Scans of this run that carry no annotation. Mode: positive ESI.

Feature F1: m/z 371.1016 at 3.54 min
strong (>30%): 371.101
medium (5-30%): 133.001 134.010 144.057 150.004 260.050
weak (<5%): 105.043 107.058 127.007 145.063 151.014 151.090 154.140 159.059 196.116 210.110 215.093 223.066 231.133 255.134 297.026 369.213

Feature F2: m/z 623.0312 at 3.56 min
strong (>30%): 477.985 540.003 623.031
medium (5-30%): 331.942 351.950 393.962 413.968 415.964 455.984 475.988 541.006 558.014
weak (<5%): 269.923 289.931 478.987

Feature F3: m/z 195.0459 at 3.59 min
strong (>30%): 109.038
medium (5-30%): 77.007 79.023 81.038 91.024 94.012 95.020 105.017 107.023 108.030 110.043 119.025 121.039 135.020 137.035 147.019 151.016 165.032 195.047
weak (<5%): 122.011 139.050 149.037

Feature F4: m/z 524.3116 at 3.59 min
strong (>30%): 403.234 421.246 480.321
medium (5-30%): 127.007 209.093 404.239 422.247 423.247 465.236 481.325 482.325
weak (<5%): 145.020 147.093 185.078 186.084 277.203 281.119 386.223 405.234 409.252 437.238 466.322

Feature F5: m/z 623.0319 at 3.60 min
strong (>30%): 477.984 540.004 623.032
medium (5-30%): 331.941 351.950 393.964 413.971 415.966 455.983 475.989 541.009 558.016
weak (<5%): 289.929 290.915

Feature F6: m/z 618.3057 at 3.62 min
strong (>30%): 293.198
medium (5-30%): 149.073 157.064 162.000 163.090 177.012 179.028 209.099 233.042 275.187 294.202 299.130 308.080 368.215 453.237 471.247 477.984 525.262 540.003 558.015
weak (<5%): 191.088 315.163

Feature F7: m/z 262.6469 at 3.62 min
strong (>30%): 127.007 171.003 186.086
medium (5-30%): 79.023 81.042 91.026 95.058 105.043 107.059 119.059 128.010 129.005 133.076 151.011 152.989 161.112 185.016 185.079 230.080 249.128 259.112 261.127

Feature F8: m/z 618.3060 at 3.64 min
strong (>30%): 293.199
medium (5-30%): 95.020 149.072 162.000 163.090 177.012 179.028 209.099 275.187 294.203 299.130 308.079 315.162 368.217 453.236 471.247 477.985 525.260 540.004 558.014
weak (<5%): 333.177 455.983

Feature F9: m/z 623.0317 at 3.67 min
strong (>30%): 477.985 540.003 558.015 623.032
medium (5-30%): 289.931 331.944 351.951 393.963 413.970 415.967 455.981 475.991 541.008
weak (<5%): 125.966 329.949 373.956 457.980 478.982

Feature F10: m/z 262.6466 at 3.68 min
strong (>30%): 127.007 171.002 186.087
medium (5-30%): 95.055 105.042 107.057 109.074 119.058 121.075 124.991 129.002 133.077 147.095 151.009 152.988 165.025 165.103 185.079 230.076 245.095 259.107 261.123

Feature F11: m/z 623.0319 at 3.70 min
strong (>30%): 477.986 540.004 623.031
medium (5-30%): 289.930 331.944 393.964 413.973 415.968 455.985 457.983 475.988 541.010 558.013
weak (<5%): 290.916 351.949 395.959

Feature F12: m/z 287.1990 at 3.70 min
strong (>30%): 144.057
medium (5-30%): 105.042 145.060 156.115 285.063
weak (<5%): 93.041 103.026 107.057 109.038 110.044 117.044 123.091 136.905 145.040 146.064 156.057 161.107 165.034 170.996 198.074 225.036 229.008

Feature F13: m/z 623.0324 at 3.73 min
strong (>30%): 540.004 623.031
medium (5-30%): 331.944 351.950 393.963 413.970 415.968 455.984 457.979 475.989 477.983 541.007 558.014
weak (<5%): 289.932

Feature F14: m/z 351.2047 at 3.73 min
strong (>30%): 144.057 349.186 351.204
medium (5-30%): 79.020 105.043 107.058 119.064 120.054 123.055 133.076 141.048 145.060 147.053 149.071 150.033 157.079 159.068 173.075 178.102 206.136 237.082 291.133

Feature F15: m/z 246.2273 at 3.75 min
strong (>30%): 246.227
medium (5-30%): 70.034 88.046 102.063 106.058 228.215
weak (<5%): 79.023 85.072 98.956 107.059 109.037 123.052 129.042 132.078 137.035 151.058 170.166 184.187 202.198 203.201 229.219 244.192

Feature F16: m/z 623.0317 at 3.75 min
strong (>30%): 477.987 540.003 623.031
medium (5-30%): 289.931 331.942 351.951 393.964 413.970 415.967 455.981 475.990 541.002 558.015
weak (<5%): 291.925 309.939 457.979 478.983

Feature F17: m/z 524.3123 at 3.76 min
strong (>30%): 185.079 421.245 480.318
medium (5-30%): 127.009 144.060 145.019 164.085 184.053 186.085 277.200 295.217 307.141 419.229 422.244 423.252 478.303 479.307 481.328 482.326 521.242 522.305
weak (<5%): 522.274

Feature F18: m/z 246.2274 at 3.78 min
strong (>30%): 246.227
medium (5-30%): 70.034 88.046 102.062 105.042 106.058 107.058 124.059 131.064 137.033 202.198 228.215
weak (<5%): 81.040 84.050 86.998 93.041 103.027 143.059 144.967 145.078 173.080 180.153

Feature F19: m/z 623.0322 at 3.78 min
strong (>30%): 477.985 540.005 623.031
medium (5-30%): 289.931 331.942 351.950 393.964 413.972 415.964 455.982 457.982 475.989 541.008 558.016
weak (<5%): 395.962

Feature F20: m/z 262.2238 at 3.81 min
strong (>30%): 214.199
medium (5-30%): 88.046 118.060 215.203 262.224
weak (<5%): 122.054 127.007 244.212

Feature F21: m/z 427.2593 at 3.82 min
strong (>30%): 351.175 369.187 387.197 425.244 427.260
medium (5-30%): 109.075 142.025 144.057 145.058 211.047 212.110 229.059 247.071 251.081 256.143 269.094 284.153 287.107 333.161 370.189 388.202
weak (<5%): 149.072

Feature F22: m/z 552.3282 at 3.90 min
strong (>30%): 184.054
medium (5-30%): 104.079 154.112 185.055 494.303 534.318 552.332
weak (<5%): 86.067 95.033 105.044 119.060 124.975 144.056 293.200 371.262 452.239 473.295 512.316 516.301 535.325 550.309 550.366

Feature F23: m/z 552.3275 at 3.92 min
strong (>30%): 104.079 184.053
medium (5-30%): 185.058 412.199 552.330
weak (<5%): 86.067 95.057 124.974 125.072 144.056 258.093 435.283 452.238 516.309 534.319 549.245 549.303 550.232 550.326

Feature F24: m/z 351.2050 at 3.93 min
strong (>30%): 351.205
medium (5-30%): 81.040 91.025 93.040 105.042 107.058 111.017 127.005 131.061 144.059 153.044 155.063 184.102 199.129 211.077 238.094 251.164 269.176 291.108 293.160 297.174 349.190

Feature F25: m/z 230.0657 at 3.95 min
strong (>30%): 142.042 198.036
medium (5-30%): 115.028 127.007 128.025 140.026 160.056 170.040 184.092 199.041 212.091
weak (<5%): 98.946 109.075 111.017 116.029 135.091 144.032 147.043 148.989 160.999 167.020 169.066

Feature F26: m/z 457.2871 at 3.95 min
strong (>30%): 95.056 105.042 109.074 121.074 124.012 131.061 133.077 134.074 137.033 144.059 145.080 147.095 221.065 239.078 239.110 257.091 351.178 369.183 387.199 407.233 439.264 455.249

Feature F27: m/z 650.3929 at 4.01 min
strong (>30%): 527.381 528.386 589.341 650.397
medium (5-30%): 184.055 313.134 353.218 369.190 370.198 387.201 435.332 436.337 509.370 510.377 590.341 591.354 592.299 606.355 607.349 608.366 647.279 648.396

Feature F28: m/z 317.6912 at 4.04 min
strong (>30%): 126.006 182.038 187.104 255.175
medium (5-30%): 96.979 107.993 108.977 136.976 146.012 164.025 165.010 212.112 213.120 214.128 215.132 227.138 237.055 241.155 267.172 283.206 297.221 308.685

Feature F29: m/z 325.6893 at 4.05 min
strong (>30%): 187.103 212.113 227.137 255.175
medium (5-30%): 175.102 188.109 197.088 199.104 201.120 211.106 213.119 214.128 225.122 226.128 228.140 239.137 241.154 253.154 267.172 283.204 297.220
weak (<5%): 269.187

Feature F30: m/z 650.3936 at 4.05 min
strong (>30%): 527.383 528.386 589.340 650.393
medium (5-30%): 435.332 436.332 509.373 529.392 590.344 607.353
weak (<5%): 353.220 510.373 591.347 608.360

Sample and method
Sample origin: Coprinus comatus
Acquired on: impact HD
Extract: methanol
Material: mushroom fruiting body tissue
Setting: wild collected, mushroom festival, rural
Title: Mount Pisgah Mushrooms 2019 Samples
Accession: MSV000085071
